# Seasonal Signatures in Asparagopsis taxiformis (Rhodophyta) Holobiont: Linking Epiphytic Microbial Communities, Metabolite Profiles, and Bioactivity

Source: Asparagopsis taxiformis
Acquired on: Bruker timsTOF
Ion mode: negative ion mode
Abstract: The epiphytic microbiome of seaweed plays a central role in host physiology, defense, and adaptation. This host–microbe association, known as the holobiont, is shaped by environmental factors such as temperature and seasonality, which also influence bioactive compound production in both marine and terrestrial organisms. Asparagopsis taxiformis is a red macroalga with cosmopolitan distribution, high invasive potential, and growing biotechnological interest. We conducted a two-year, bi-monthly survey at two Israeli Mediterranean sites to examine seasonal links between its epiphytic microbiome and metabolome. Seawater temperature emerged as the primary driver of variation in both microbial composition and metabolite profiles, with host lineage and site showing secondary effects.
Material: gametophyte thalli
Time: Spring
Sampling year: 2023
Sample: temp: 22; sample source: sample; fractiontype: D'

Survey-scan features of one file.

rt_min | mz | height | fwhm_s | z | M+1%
0.49 | 132.970 | 1.8e4 | 5 | - | -
0.49 | 141.018 | 1.8e4 | 7 | - | -
0.49 | 188.920 | 1.8e4 | 7 | - | -
0.49 | 140.920 | 1.7e4 | 11 | - | -
0.49 | 142.918 | 1.7e4 | 12 | - | -
0.49 | 466.768 | 1.7e4 | 7 | - | -
0.49 | 200.867 | 1.6e4 | 9 | - | -
0.49 | 150.923 | 1.6e4 | 7 | - | -
0.49 | 198.869 | 1.6e4 | 9 | - | -
0.49 | 148.925 | 1.5e4 | 7 | - | -
0.49 | 296.760 | 1.5e4 | 5 | - | -
0.49 | 162.962 | 1.3e4 | 5 | - | -
0.49 | 202.899 | 1.1e4 | 7 | - | -
0.49 | 160.922 | 1.1e4 | 7 | - | -
0.49 | 144.970 | 1.1e4 | 7 | - | -
0.49 | 162.920 | 9.9e3 | 7 | - | -
0.49 | 124.991 | 9.4e3 | 7 | - | -
0.49 | 115.004 | 8.9e3 | 10 | - | -
0.49 | 468.766 | 8.7e3 | 7 | - | -
0.49 | 302.776 | 8.5e3 | 7 | - | -
0.49 | 464.770 | 8.4e3 | 7 | - | -
0.49 | 176.960 | 7.3e3 | 7 | - | -
0.49 | 294.763 | 6.8e3 | 5 | - | -
0.49 | 390.751 | 6.7e3 | 5 | - | -
0.49 | 340.768 | 6.6e3 | 5 | - | -
0.49 | 344.845 | 6.3e3 | 9 | - | -
0.49 | 492.547 | 6.2e3 | 5 | - | -
0.49 | 228.892 | 6.1e3 | 7 | - | -
0.49 | 190.897 | 6.0e3 | 7 | - | -
0.49 | 218.890 | 5.9e3 | 7 | - | -
0.49 | 104.975 | 5.9e3 | 9 | - | -
0.49 | 253.094 | 5.7e3 | 9 | - | -
0.49 | 188.906 | 5.3e3 | 12 | - | -
0.49 | 129.020 | 5.2e3 | 10 | - | -
0.49 | 142.999 | 5.0e3 | 10 | - | -
0.49 | 192.895 | 4.9e3 | 7 | - | -
0.49 | 208.928 | 4.8e3 | 7 | - | -
0.49 | 118.942 | 4.2e3 | 10 | - | -
0.49 | 238.921 | 4.1e3 | 7 | - | -
0.49 | 300.776 | 3.9e3 | 7 | - | -
0.49 | 140.983 | 3.8e3 | 7 | - | -
0.49 | 163.897 | 3.5e3 | 5 | - | -
0.49 | 388.753 | 3.4e3 | 7 | - | -
0.49 | 196.890 | 3.1e3 | 9 | - | -
0.52 | 172.843 | 6.8e6 | 7 | 1 | 1
0.52 | 170.845 | 3.3e6 | 7 | 1 | 1
0.52 | 216.833 | 1.7e6 | 7 | 1 | 2
0.52 | 214.835 | 8.3e5 | 7 | - | -
0.52 | 220.830 | 2.4e5 | 7 | - | -
0.52 | 348.755 | 1.7e5 | 7 | 1 | 5
0.52 | 366.766 | 1.7e5 | 9 | 1 | 6
0.52 | 304.805 | 9.3e4 | 7 | 1 | 6
0.52 | 268.829 | 8.8e4 | 7 | - | -
0.52 | 204.915 | 8.6e4 | 7 | - | -
0.52 | 322.816 | 7.5e4 | 6 | 1 | 6
0.52 | 262.822 | 7.0e4 | 6 | - | -
0.52 | 264.820 | 6.7e4 | 6 | - | -
0.52 | 128.894 | 6.5e4 | 7 | - | -
0.52 | 224.879 | 6.4e4 | 7 | - | -
0.52 | 244.829 | 6.2e4 | 7 | - | -
0.52 | 364.767 | 5.9e4 | 9 | - | -
0.52 | 346.757 | 5.9e4 | 7 | - | -
0.52 | 370.761 | 5.5e4 | 9 | - | -
0.52 | 418.782 | 5.3e4 | 9 | 1 | 8
0.52 | 352.751 | 5.2e4 | 7 | - | -
0.52 | 222.881 | 4.9e4 | 7 | - | -
0.52 | 266.831 | 4.7e4 | 7 | - | -
0.52 | 270.827 | 4.6e4 | 7 | - | -
0.52 | 302.808 | 4.1e4 | 7 | - | -
0.52 | 320.818 | 3.2e4 | 9 | - | -
0.52 | 242.831 | 3.1e4 | 7 | - | -
0.52 | 246.827 | 2.9e4 | 7 | - | -
0.52 | 346.738 | 2.9e4 | 7 | - | -
0.52 | 218.849 | 1.8e4 | 7 | - | -
0.52 | 422.778 | 1.7e4 | 9 | - | -
0.52 | 416.784 | 1.7e4 | 9 | - | -
0.52 | 130.891 | 1.6e4 | 7 | - | -
0.52 | 324.756 | 1.6e4 | 9 | - | -
0.52 | 190.918 | 1.5e4 | 7 | - | -
0.52 | 226.876 | 1.5e4 | 7 | - | -
0.52 | 326.753 | 1.5e4 | 9 | - | -
0.52 | 318.742 | 1.4e4 | 7 | - | -
0.52 | 320.740 | 1.4e4 | 7 | - | -
0.52 | 326.812 | 1.3e4 | 7 | - | -
0.52 | 308.801 | 1.3e4 | 7 | - | -
0.52 | 442.680 | 1.2e4 | 7 | - | -
0.52 | 344.740 | 1.1e4 | 7 | - | -
0.52 | 204.897 | 1.1e4 | 7 | - | -
0.52 | 103.004 | 9.4e3 | 7 | - | -
0.52 | 344.781 | 9.4e3 | 9 | - | -
0.52 | 346.779 | 8.5e3 | 9 | - | -
0.52 | 166.918 | 8.4e3 | 7 | - | -
0.52 | 399.787 | 8.2e3 | 9 | 1 | 42
0.52 | 362.752 | 7.8e3 | 7 | - | -
0.52 | 226.835 | 7.7e3 | 7 | - | -
0.52 | 440.681 | 7.6e3 | 7 | - | -
0.52 | 302.834 | 7.6e3 | 9 | - | -
0.52 | 444.677 | 7.1e3 | 7 | - | -
0.52 | 402.787 | 7.0e3 | 10 | - | -
0.52 | 164.920 | 7.0e3 | 7 | - | -
0.52 | 404.785 | 6.7e3 | 10 | - | -
0.52 | 320.845 | 6.2e3 | 9 | - | -
0.52 | 286.839 | 6.2e3 | 7 | - | -
0.52 | 300.836 | 6.1e3 | 7 | - | -
0.52 | 334.726 | 6.1e3 | 13 | - | -
0.52 | 400.771 | 6.0e3 | 9 | - | -
0.52 | 402.770 | 5.9e3 | 9 | - | -
0.52 | 308.824 | 5.8e3 | 7 | - | -
0.52 | 486.670 | 5.8e3 | 6 | - | -
0.52 | 284.822 | 5.6e3 | 7 | - | -
0.52 | 326.833 | 5.5e3 | 7 | - | -
0.52 | 328.751 | 4.8e3 | 7 | - | -
0.52 | 290.817 | 4.8e3 | 6 | - | -
0.52 | 310.823 | 4.7e3 | 7 | - | -
0.52 | 414.685 | 4.6e3 | 7 | - | -
0.52 | 254.829 | 4.4e3 | 7 | - | -
0.52 | 342.847 | 4.4e3 | 7 | - | -
0.52 | 178.935 | 4.3e3 | 11 | - | -
0.52 | 288.837 | 4.2e3 | 7 | - | -
0.52 | 538.665 | 4.0e3 | 7 | - | -
0.52 | 252.851 | 4.0e3 | 6 | - | -
0.52 | 342.783 | 3.8e3 | 6 | - | -
0.52 | 282.825 | 3.6e3 | 7 | - | -
0.52 | 318.847 | 3.5e3 | 10 | - | -
0.52 | 403.783 | 3.5e3 | 7 | - | -
0.52 | 412.686 | 3.3e3 | 8 | - | -
0.55 | 118.914 | 1.1e4 | 49 | - | -
0.55 | 228.833 | 9.7e3 | 7 | - | -
0.55 | 134.986 | 5.8e3 | 8 | - | -
0.55 | 230.832 | 5.5e3 | 7 | - | -
0.55 | 156.888 | 3.9e3 | 8 | - | -
0.55 | 180.933 | 3.9e3 | 11 | - | -
0.55 | 172.884 | 3.4e3 | 13 | - | -
0.55 | 154.891 | 3.2e3 | 8 | - | -
0.58 | 200.838 | 3.5e4 | 15 | - | -
0.58 | 198.840 | 1.7e4 | 15 | - | -
0.58 | 202.836 | 1.7e4 | 16 | - | -
0.58 | 288.737 | 3.8e3 | 9 | - | -
0.61 | 178.845 | 9.0e3 | 16 | - | -
0.74 | 172.941 | 9.2e3 | 16 | - | -
0.74 | 215.849 | 3.0e3 | 19 | - | -
0.76 | 188.940 | 4.3e3 | 23 | - | -
0.78 | 168.947 | 7.2e4 | 18 | 1 | 5
0.78 | 230.849 | 4.9e3 | 20 | - | -
0.83 | 214.894 | 1.3e5 | 17 | 1 | 5
0.83 | 212.897 | 1.0e5 | 17 | 1 | 5
0.87 | 112.986 | 3.5e3 | 41 | - | -
0.89 | 258.844 | 6.6e5 | 30 | 1 | 4
0.89 | 256.846 | 3.3e5 | 31 | 1 | 5
0.91 | 120.912 | 1.0e4 | 46 | - | -
0.94 | 201.026 | 7.3e3 | 42 | - | -
1.14 | 217.004 | 3.1e4 | 79 | - | -
1.21 | 256.891 | 3.8e3 | 82 | - | -
1.26 | 174.993 | 5.1e3 | 71 | - | -
1.40 | 121.030 | 3.0e3 | 48 | - | -
1.43 | 322.863 | 3.1e3 | 112 | - | -
1.86 | 388.835 | 3.1e3 | 126 | - | -
2.00 | 156.944 | 3.2e3 | 197 | - | -
3.37 | 250.813 | 3.6e3 | 81 | - | -
3.49 | 248.815 | 5.1e3 | 67 | - | -
3.57 | 248.815 | 5.1e3 | 67 | - | -
3.73 | 288.888 | 3.9e3 | 219 | - | -
3.83 | 328.880 | 5.0e3 | 273 | - | -
3.92 | 222.916 | 6.2e3 | 348 | - | -
4.16 | 238.827 | 3.0e3 | 18 | - | -
4.19 | 418.679 | 4.5e3 | 35 | - | -
4.28 | 420.189 | 3.5e3 | 7 | - | -
4.33 | 464.668 | 6.6e3 | 29 | - | -
4.38 | 294.763 | 1.3e4 | 64 | - | -
4.40 | 466.665 | 6.2e3 | 30 | - | -
4.40 | 296.761 | 4.5e3 | 60 | - | -
4.45 | 290.767 | 4.7e3 | 62 | - | -
4.47 | 292.765 | 1.4e4 | 63 | - | -
4.47 | 202.976 | 3.7e3 | 15 | - | -
4.53 | 282.776 | 4.9e3 | 14 | - | -
4.55 | 284.774 | 4.5e3 | 14 | - | -
4.60 | 408.758 | 6.0e3 | 9 | - | -
4.60 | 246.926 | 5.8e3 | 11 | - | -
4.60 | 248.923 | 5.7e3 | 11 | - | -
4.60 | 406.760 | 4.8e3 | 12 | - | -
4.67 | 304.932 | 3.0e3 | 21 | - | -
4.72 | 364.732 | 3.2e3 | 18 | - | -
4.74 | 179.035 | 7.8e3 | 12 | - | -
4.78 | 366.730 | 3.2e3 | 17 | - | -
4.86 | 182.825 | 1.2e4 | 70 | - | -
4.86 | 324.728 | 9.2e3 | 17 | - | -
4.88 | 328.724 | 3.7e4 | 17 | 1 | 4
4.88 | 414.684 | 4.5e3 | 15 | - | -
4.88 | 416.681 | 3.6e3 | 64 | - | -
4.90 | 326.726 | 3.0e4 | 17 | - | -
5.01 | 460.672 | 4.7e3 | 17 | - | -
5.01 | 650.600 | 3.0e3 | 7 | - | -
5.03 | 458.674 | 6.9e3 | 16 | - | -
5.03 | 322.758 | 5.7e3 | 86 | - | -
5.05 | 320.760 | 5.8e3 | 86 | - | -
5.05 | 402.835 | 3.1e3 | 12 | - | -
5.07 | 180.827 | 6.7e3 | 64 | - | -
5.07 | 332.760 | 6.7e3 | 16 | - | -
5.07 | 334.758 | 6.7e3 | 14 | - | -
5.09 | 456.676 | 4.4e3 | 16 | - | -
